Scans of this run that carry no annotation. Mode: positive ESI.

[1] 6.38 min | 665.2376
[
351.1211,100%
337.1053,73%
352.1245,19%
338.1089,13%
353.1271,2%
339.1141,2%
371.2091,2%
663.4307,2%
622.0319,2%
352.0687,1%
351.0097,1%
]

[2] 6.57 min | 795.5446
[
795.5430,100%
365.1423,7%
]

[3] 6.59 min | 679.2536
[
337.1057,100%
365.1372,59%
338.1095,20%
366.1404,13%
335.1904,4%
353.2008,3%
339.1095,2%
367.1435,2%
659.3273,2%
677.3369,2%
]

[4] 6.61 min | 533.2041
[
503.1402,100%
105.0339,91%
163.0763,81%
362.1287,78%
504.1415,35%
215.0249,18%
399.1110,11%
521.1469,11%
363.1317,9%
106.0383,8%
505.1415,5%
522.1560,5%
164.0796,5%
531.3708,4%
]

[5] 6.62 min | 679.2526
[
337.1062,100%
365.1368,60%
338.1091,20%
366.1408,12%
339.1129,3%
367.1454,2%
353.2027,1%
]

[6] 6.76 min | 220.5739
[
215.0230,100%
105.0349,74%
197.0126,65%
179.0025,31%
150.9837,26%
95.0493,16%
168.9965,15%
160.9903,15%
198.0145,10%
77.0395,8%
106.0432,6%
117.0000,5%
212.9854,4%
199.0255,4%
]

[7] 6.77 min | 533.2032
[
163.0758,100%
105.0334,90%
503.1392,76%
362.1296,73%
399.1132,50%
521.1496,31%
301.1115,26%
504.1417,23%
215.0228,15%
381.1023,14%
164.0790,12%
400.1161,11%
197.0124,10%
363.1314,9%
]

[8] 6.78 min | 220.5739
[
105.0339,100%
215.0229,92%
197.0126,69%
179.0013,29%
150.9846,21%
160.9913,18%
77.0391,12%
95.0483,12%
168.9952,8%
216.0285,7%
96.0534,6%
56.9689,5%
106.0383,5%
132.9724,4%
]

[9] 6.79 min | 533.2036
[
163.0757,100%
105.0333,68%
503.1395,67%
362.1299,66%
399.1129,44%
301.1105,27%
521.1498,22%
504.1427,18%
149.0599,15%
381.1029,12%
215.0239,12%
164.0794,10%
363.1314,10%
197.0128,8%
]

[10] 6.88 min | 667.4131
[
133.0867,100%
247.2084,69%
144.0773,63%
177.1112,54%
371.1673,47%
89.0607,46%
451.2404,43%
291.2332,39%
121.0662,35%
665.4235,34%
188.1038,32%
166.0907,32%
407.2053,31%
337.2064,28%
]

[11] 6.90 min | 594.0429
[
133.0872,100%
247.2091,47%
177.1144,45%
89.0606,43%
407.2103,39%
121.0662,38%
451.2358,35%
144.0798,33%
291.2353,24%
166.0932,24%
495.2611,23%
188.1052,19%
221.1425,18%
363.1858,17%
]

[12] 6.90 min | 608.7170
[
133.0874,100%
247.2105,71%
177.1144,63%
89.0609,58%
407.2113,57%
144.0797,55%
451.2359,53%
291.2360,39%
166.0927,38%
495.2624,38%
121.0661,37%
605.4316,32%
147.0829,24%
539.2878,21%
]

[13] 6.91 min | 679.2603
[
365.1410,100%
337.1094,48%
366.1447,24%
338.1111,8%
133.0877,6%
89.0605,5%
247.2104,5%
177.1148,5%
291.2355,5%
121.0662,3%
337.2130,3%
367.1493,3%
339.1162,3%
407.2106,2%
]

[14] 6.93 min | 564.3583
[
133.0889,100%
451.2416,74%
89.0612,66%
407.2135,66%
247.2131,65%
561.4102,65%
177.1161,56%
121.0673,52%
291.2384,46%
495.2659,42%
144.0802,40%
166.0942,28%
147.0843,28%
363.1865,26%
]

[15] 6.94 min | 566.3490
[
566.3466,100%
564.3409,46%
564.0083,46%
133.0888,29%
564.6753,22%
177.1169,22%
247.2119,19%
89.0618,17%
121.0679,15%
495.2673,14%
451.2419,14%
407.2158,12%
144.0816,10%
291.2388,9%
]

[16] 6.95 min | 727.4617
[
727.4569,100%
133.0897,11%
247.2129,7%
177.1170,7%
89.0620,6%
724.4471,5%
291.2404,5%
724.9520,5%
144.0816,4%
166.0962,3%
451.2419,3%
407.2156,3%
121.0681,3%
725.4614,2%
]

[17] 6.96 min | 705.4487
[
705.4438,100%
133.0900,10%
247.2131,8%
702.4327,6%
89.0623,5%
177.1179,5%
291.2410,5%
702.9385,5%
144.0810,3%
121.0682,3%
451.2432,3%
166.0954,3%
407.2169,3%
365.1479,2%
]

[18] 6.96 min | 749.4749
[
749.4709,100%
133.0898,14%
247.2134,8%
177.1164,7%
89.0623,7%
746.9719,6%
144.0811,5%
291.2403,5%
746.4623,5%
166.0950,5%
407.2165,4%
451.2427,4%
747.4818,3%
188.1090,3%
]

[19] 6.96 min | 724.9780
[
133.0896,100%
247.2132,55%
291.2412,51%
177.1178,49%
89.0623,47%
166.0953,29%
451.2436,27%
144.0812,26%
121.0682,18%
407.2164,17%
495.2702,16%
188.1086,14%
221.1454,13%
87.0464,13%
]

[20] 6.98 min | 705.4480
[
705.4458,100%
133.0899,9%
702.4367,6%
247.2138,6%
89.0621,5%
702.9404,4%
291.2422,4%
177.1182,4%
144.0813,3%
407.2173,3%
166.0965,3%
451.2444,3%
188.1103,3%
365.1482,3%
]

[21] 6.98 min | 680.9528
[
365.1473,100%
133.0900,93%
247.2138,65%
177.1182,50%
89.0624,50%
337.1155,50%
291.2414,47%
144.0819,38%
451.2452,29%
121.0688,26%
366.1524,24%
165.0958,22%
166.0964,21%
407.2152,21%
]

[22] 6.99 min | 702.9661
[
133.0898,100%
247.2133,72%
177.1174,57%
89.0624,56%
291.2423,56%
144.0813,44%
451.2443,35%
166.0952,31%
121.0684,30%
407.2167,27%
165.0966,24%
495.2713,21%
188.1098,19%
124.0849,18%
]

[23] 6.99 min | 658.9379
[
133.0904,100%
247.2138,73%
89.0626,64%
291.2412,51%
177.1175,50%
144.0811,36%
407.2172,34%
121.0686,30%
451.2453,27%
166.0962,25%
188.1094,21%
147.0852,20%
495.2725,18%
165.0966,17%
]

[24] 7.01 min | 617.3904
[
617.3884,100%
540.0220,11%
614.3790,8%
133.0898,8%
614.8803,6%
247.2126,5%
478.0022,5%
558.0326,4%
89.0621,4%
177.1173,3%
615.3820,3%
291.2398,3%
451.2412,3%
144.0813,3%
]

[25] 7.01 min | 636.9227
[
133.0896,100%
247.2125,71%
89.0619,56%
177.1171,49%
121.0677,40%
291.2416,39%
144.0811,35%
451.2427,34%
407.2152,29%
166.0949,28%
165.0953,20%
495.2705,19%
147.0844,18%
248.2155,18%
]

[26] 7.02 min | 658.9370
[
133.0902,100%
247.2132,75%
177.1172,67%
291.2433,63%
89.0620,61%
144.0814,46%
495.2703,34%
451.2461,30%
407.2166,30%
166.0953,30%
147.0853,24%
121.0680,20%
188.1085,19%
165.0961,16%
]

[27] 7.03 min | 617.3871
[
617.3859,100%
540.0195,26%
614.3768,10%
477.9990,10%
558.0305,9%
614.8790,6%
476.0050,6%
455.9957,6%
133.0895,5%
393.9789,5%
415.9833,4%
247.2132,4%
121.0678,4%
89.0621,4%
]

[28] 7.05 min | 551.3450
[
551.3450,100%
548.3365,10%
548.8384,7%
133.0899,6%
549.3375,6%
121.0682,5%
89.0617,5%
247.2114,4%
407.2132,3%
451.2423,3%
177.1163,3%
144.0806,3%
495.2681,2%
291.2395,2%
]

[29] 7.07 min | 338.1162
[
338.1142,100%
197.0164,29%
105.0343,28%
215.0279,22%
]

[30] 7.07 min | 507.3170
[
507.3176,100%
504.3074,16%
505.3122,10%
504.8133,9%
121.0679,8%
133.0894,6%
247.2141,5%
407.2155,4%
177.1186,3%
451.2419,3%
89.0619,3%
147.0847,3%
144.0800,3%
391.0940,3%
]

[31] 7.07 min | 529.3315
[
529.3306,100%
526.3206,12%
526.8202,10%
121.0681,8%
133.0888,8%
89.0619,8%
247.2124,6%
451.2379,5%
527.3184,4%
341.3138,4%
526.6541,4%
342.3191,3%
233.0794,3%
85.0991,2%
]

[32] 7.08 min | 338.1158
[
338.1154,100%
215.0274,16%
149.0150,15%
]

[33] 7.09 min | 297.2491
[
183.1428,100%
95.0875,30%
169.1642,21%
153.1326,21%
81.0712,18%
251.2435,17%
215.0270,17%
135.1194,15%
184.1463,12%
93.0726,11%
107.0879,10%
109.1034,10%
197.0171,7%
67.0570,7%
]

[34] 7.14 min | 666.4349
[
666.4325,100%
663.4819,11%
89.0620,8%
133.0883,8%
663.4225,6%
177.1158,5%
664.4843,5%
333.1978,4%
144.0800,4%
166.0943,3%
663.9252,3%
184.0779,3%
188.1068,3%
664.4286,2%
]

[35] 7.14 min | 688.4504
[
688.4453,100%
133.0896,17%
685.4418,11%
177.1165,10%
89.0610,7%
144.0806,5%
305.2554,4%
166.0953,4%
375.2620,3%
686.4378,3%
188.1080,3%
261.2306,3%
121.0669,3%
124.0850,3%
]

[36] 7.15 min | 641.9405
[
639.4194,100%
640.4250,43%
133.0883,16%
89.0619,13%
144.0813,7%
639.8994,7%
177.1163,7%
166.0948,5%
333.1972,4%
188.1090,4%
221.1442,4%
289.1668,3%
124.0829,3%
639.3143,2%
]

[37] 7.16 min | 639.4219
[
639.4208,100%
133.0893,13%
89.0617,10%
177.1160,8%
357.2383,7%
144.0804,6%
339.2273,5%
337.1119,4%
375.2476,4%
333.1967,4%
188.1057,3%
85.1027,2%
221.1443,2%
289.1702,2%
]

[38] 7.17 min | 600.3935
[
600.3907,100%
283.2700,45%
265.2593,38%
247.2479,17%
381.1035,9%
233.0850,9%
597.3856,9%
284.2725,9%
153.1308,8%
89.0613,7%
133.0888,7%
149.1359,6%
177.1168,6%
266.2617,5%
]

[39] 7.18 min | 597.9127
[
595.3926,100%
283.2696,84%
265.2586,60%
247.2470,41%
596.3976,31%
381.1014,28%
133.0879,23%
233.0828,22%
89.0620,17%
177.1148,14%
153.1311,14%
163.0780,12%
199.1748,11%
149.0610,11%
]

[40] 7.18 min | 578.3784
[
578.3767,100%
575.4243,20%
576.4312,10%
163.0791,9%
133.0882,8%
575.3722,8%
149.0631,7%
337.1143,6%
89.0622,5%
575.8734,5%
144.0801,5%
177.1152,3%
105.0350,3%
576.3736,3%
]

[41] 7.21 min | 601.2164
[
601.2163,100%
381.1023,21%
233.0834,18%
283.2690,14%
265.2581,9%
479.1764,9%
247.2469,5%
382.1055,4%
480.1794,3%
133.0878,2%
284.2754,2%
139.1144,2%
234.0865,2%
153.1301,2%
]

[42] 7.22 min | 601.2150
[
601.2153,100%
381.1024,20%
233.0824,17%
479.1756,11%
480.1791,5%
283.2681,4%
382.1024,3%
265.2560,2%
234.0862,2%
365.1413,2%
133.0877,2%
421.1332,2%
89.0611,2%
261.1141,2%
]

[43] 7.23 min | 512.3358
[
512.3356,100%
89.0620,16%
133.0891,12%
509.3407,11%
177.1152,7%
509.8295,7%
510.3368,6%
134.0920,5%
377.2198,4%
337.1161,4%
357.2381,3%
333.1891,3%
207.0587,3%
327.2079,3%
]

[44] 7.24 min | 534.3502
[
531.3972,100%
532.3998,46%
534.3491,26%
133.0884,2%
89.0604,2%
531.8378,1%
337.1035,1%
177.1152,1%
333.1905,1%
166.0922,1%
]

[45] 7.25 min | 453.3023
[
453.2969,100%
450.2945,32%
450.7966,22%
451.3023,9%
177.1176,9%
124.0821,8%
133.0883,8%
251.0598,7%
89.0605,6%
205.0570,5%
233.0771,5%
215.0274,5%
]

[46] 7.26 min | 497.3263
[
497.3299,100%
494.8182,9%
89.0621,9%
177.1150,7%
133.0883,7%
494.3216,6%
333.1957,4%
495.3324,4%
103.0410,3%
215.0274,3%
251.0845,3%
277.1013,3%
]

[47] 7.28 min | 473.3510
[
473.3542,100%
89.0616,2%
133.0882,2%
172.1174,2%
102.0714,2%
116.0538,2%
251.0854,2%
177.1158,1%
203.0819,1%
331.1783,1%
144.0795,1%
]

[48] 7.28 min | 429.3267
[
429.3276,100%
251.0863,2%
339.2248,2%
233.0761,1%
105.0350,1%
215.0262,1%
197.0159,1%
]

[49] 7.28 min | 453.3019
[
453.3013,100%
450.2962,23%
133.0887,17%
450.7973,17%
89.0618,12%
277.1052,7%
223.0598,5%
305.1494,5%
296.2035,5%
]

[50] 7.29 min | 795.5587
[
795.5567,100%
133.0874,1%
793.4893,1%
89.0620,1%
792.9866,1%
478.2580,1%
177.1155,1%
792.6013,1%
]

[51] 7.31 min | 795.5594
[
795.5572,100%
478.2551,1%
792.6117,1%
133.0889,1%
480.2758,1%
479.2701,1%
]

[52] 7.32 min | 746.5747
[
133.0882,100%
177.1149,55%
746.5743,53%
89.0617,30%
743.4656,22%
729.5447,15%
744.4674,11%
134.0900,11%
271.2673,11%
730.5491,11%
117.0937,11%
178.1208,9%
127.1503,9%
221.1446,9%
]

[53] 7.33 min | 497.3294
[
497.3280,100%
494.3215,15%
494.8213,9%
133.0873,8%
89.0617,5%
495.3218,3%
333.1952,3%
144.0783,2%
215.0280,2%
87.0453,2%
]

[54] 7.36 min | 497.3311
[
497.3298,100%
89.0614,8%
133.0879,8%
494.8223,8%
494.3210,7%
177.1130,5%
495.3298,4%
289.1661,3%
443.3189,3%
377.2203,3%
333.1958,2%
71.0855,2%
179.0042,2%
]

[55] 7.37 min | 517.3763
[
517.3796,100%
149.0603,3%
515.3598,2%
289.1707,2%
177.1150,2%
133.0869,2%
514.3198,2%
337.1137,2%
85.1036,1%
89.0621,1%
514.8196,1%
]

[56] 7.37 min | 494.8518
[
89.0605,100%
492.3079,95%
133.0871,71%
333.1895,67%
177.1125,54%
]

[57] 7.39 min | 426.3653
[
426.3658,100%
85.0298,61%
144.1046,15%
367.2904,9%
265.2582,5%
133.0875,5%
215.0259,5%
297.2166,5%
406.2645,5%
207.0531,4%
368.3004,4%
]

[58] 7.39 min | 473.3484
[
473.3533,100%
133.0891,5%
89.0620,4%
172.1190,4%
471.3300,3%
470.7935,2%
116.0539,2%
]

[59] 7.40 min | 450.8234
[
177.1158,100%
251.0801,74%
133.0876,72%
89.0594,68%
215.0289,60%
407.0650,60%
]

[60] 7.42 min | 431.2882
[
429.3235,100%
431.2909,31%
428.2820,22%
428.7825,11%
149.0647,7%
133.0909,6%
285.0719,5%
274.1817,5%
207.0549,4%
]

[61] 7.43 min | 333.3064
[
149.0620,100%
105.0346,32%
150.0650,9%
197.0152,5%
215.0190,4%
]

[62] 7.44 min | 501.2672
[
501.2670,100%
445.2047,25%
215.0483,24%
371.1304,11%
498.3323,10%
427.1966,9%
399.1953,7%
401.2102,6%
343.1322,6%
498.8337,5%
499.3753,5%
389.1417,5%
446.2097,4%
233.0610,4%
]

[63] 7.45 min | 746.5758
[
743.4656,100%
133.0883,80%
746.5720,57%
177.1146,45%
89.0613,43%
744.4724,34%
729.5487,27%
183.2146,23%
221.1402,13%
85.1029,12%
227.2424,9%
315.2921,9%
265.1702,8%
271.2668,8%
]

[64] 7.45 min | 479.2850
[
219.0092,100%
137.0016,46%
191.0131,20%
477.3285,15%
133.0878,15%
476.3183,13%
89.0599,11%
349.1475,10%
177.1146,10%
237.0210,10%
201.0002,9%
220.0121,9%
293.0814,7%
155.0147,6%
]

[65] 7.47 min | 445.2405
[
443.3420,100%
445.2408,28%
389.1766,12%
315.1031,8%
259.0383,6%
179.0706,6%
333.1129,5%
371.1660,2%
177.0323,2%
390.1792,2%
287.1069,2%
343.1720,1%
316.1049,1%
277.0490,1%
]

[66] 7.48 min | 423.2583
[
180.9928,100%
152.9974,40%
162.9819,32%
199.0037,14%
134.9861,9%
237.0572,5%
181.9972,4%
311.1299,2%
163.9848,1%
154.0009,1%
255.0669,1%
182.9977,1%
]

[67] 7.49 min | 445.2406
[
443.3424,100%
445.2406,81%
389.1772,35%
315.1029,27%
179.0713,26%
259.0385,21%
333.1133,17%
343.1710,7%
390.1803,7%
371.1663,6%
177.0322,6%
287.1069,6%
316.1064,4%
277.0495,4%
]

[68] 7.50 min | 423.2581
[
180.9929,100%
152.9975,46%
162.9821,34%
199.0036,16%
134.9864,12%
237.0566,5%
181.9964,4%
154.0010,2%
163.9843,1%
255.0676,1%
311.1301,1%
171.0079,1%
182.9986,1%
]

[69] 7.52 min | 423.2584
[
180.9929,100%
152.9974,50%
162.9818,39%
199.0036,17%
134.9864,13%
181.9960,4%
237.0571,4%
154.0012,2%
163.9857,2%
311.1311,1%
171.0078,1%
255.0667,1%
106.9905,1%
]

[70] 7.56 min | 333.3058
[
149.0628,100%
105.0347,36%
150.0649,17%
240.2716,6%
91.0550,5%
106.0396,4%
]

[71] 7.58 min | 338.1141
[
338.1151,100%
277.0988,14%
251.0844,13%
233.0731,12%
]

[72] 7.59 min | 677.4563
[
365.1427,100%
677.4597,94%
337.1100,50%
366.1455,18%
338.1158,8%
619.4419,3%
184.0746,3%
243.1018,2%
133.0891,1%
]

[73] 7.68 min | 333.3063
[
149.0622,100%
105.0346,22%
150.0663,14%
215.0259,4%
]

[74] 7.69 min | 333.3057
[
149.0626,100%
105.0350,32%
150.0673,11%
331.2157,3%
]

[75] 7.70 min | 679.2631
[
365.1422,100%
337.1105,58%
677.4901,43%
366.1453,21%
338.1140,9%
367.1466,5%
365.0831,3%
339.1207,2%
184.0757,2%
677.3407,1%
]

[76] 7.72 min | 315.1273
[
149.0623,100%
105.0348,35%
150.0645,12%
106.0394,2%
95.0525,1%
77.0391,1%
]

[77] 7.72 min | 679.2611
[
365.1425,100%
337.1113,51%
677.4935,34%
366.1461,21%
338.1120,8%
133.0890,4%
184.0779,3%
367.1518,3%
177.1149,2%
365.0413,1%
89.0604,1%
243.1006,1%
289.1637,1%
]

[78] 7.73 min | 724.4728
[
724.4729,100%
721.5193,51%
722.5233,21%
133.0866,8%
177.1151,7%
89.0591,6%
254.1442,4%
333.1974,3%
144.0771,3%
166.0957,3%
721.9623,3%
337.1070,3%
]

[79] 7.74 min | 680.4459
[
365.1419,100%
680.4431,92%
337.1104,58%
677.4916,25%
366.1449,23%
678.4946,10%
133.0877,8%
338.1171,7%
184.0765,5%
89.0604,4%
367.1497,4%
177.1151,3%
333.1903,3%
166.0943,3%
]

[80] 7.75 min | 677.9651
[
365.1420,100%
337.1100,56%
366.1458,19%
338.1134,9%
133.0869,7%
184.0768,7%
177.1146,5%
89.0607,5%
144.0806,3%
166.0946,2%
367.1491,2%
124.0832,2%
333.1927,2%
188.1089,2%
]

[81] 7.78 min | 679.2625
[
365.1417,100%
337.1099,53%
677.4919,41%
366.1466,21%
338.1128,13%
184.0759,4%
133.0884,3%
339.1143,3%
89.0614,2%
367.1414,2%
365.0558,2%
177.1144,2%
614.4028,1%
]

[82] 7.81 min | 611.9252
[
133.0881,100%
89.0601,81%
609.3417,79%
177.1150,61%
610.3598,58%
337.1086,49%
166.0925,31%
221.1386,23%
377.2167,22%
270.3223,18%
333.2013,17%
]

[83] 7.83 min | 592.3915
[
592.3906,100%
589.4381,91%
590.4441,36%
177.1150,9%
133.0870,6%
337.1089,4%
333.1947,4%
89.0613,3%
589.8876,3%
377.2202,3%
221.1352,3%
144.0814,2%
283.1784,2%
589.3206,2%
]

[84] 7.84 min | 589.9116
[
133.0882,100%
89.0615,49%
337.1060,42%
166.0933,34%
177.1200,27%
144.0805,24%
377.2212,23%
289.1660,20%
333.1916,19%
]

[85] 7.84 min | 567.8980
[
133.0863,100%
89.0613,85%
177.1133,64%
377.2285,37%
566.3440,37%
166.0955,26%
565.3759,18%
289.1622,17%
90.0608,17%
80.0574,17%
134.0931,14%
429.2851,14%
]

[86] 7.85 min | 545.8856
[
337.1129,100%
177.1122,28%
89.0602,24%
133.0888,22%
233.0823,21%
377.2184,18%
338.1137,13%
333.1940,12%
178.1184,11%
543.3745,9%
134.0907,9%
166.0934,9%
]

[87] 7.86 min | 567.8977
[
133.0890,100%
89.0612,87%
177.1150,62%
134.0940,41%
566.3516,38%
337.1096,37%
377.2253,29%
166.0960,25%
]

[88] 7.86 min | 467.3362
[
188.0736,100%
159.0953,32%
189.0760,15%
205.0995,13%
146.0619,9%
160.0966,5%
187.0916,5%
337.1169,4%
]

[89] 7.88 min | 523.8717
[
89.0611,100%
341.3146,55%
144.0784,49%
133.0872,48%
177.1158,40%
221.1418,29%
]

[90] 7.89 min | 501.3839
[
501.3843,100%
89.0632,5%
133.0902,2%
105.0336,2%
144.0795,2%
233.0871,2%
]

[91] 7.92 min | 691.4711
[
691.4719,100%
184.0766,9%
337.1154,5%
689.4318,3%
689.4689,3%
]

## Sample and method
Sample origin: Homo sapiens
MS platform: maXis
Preparation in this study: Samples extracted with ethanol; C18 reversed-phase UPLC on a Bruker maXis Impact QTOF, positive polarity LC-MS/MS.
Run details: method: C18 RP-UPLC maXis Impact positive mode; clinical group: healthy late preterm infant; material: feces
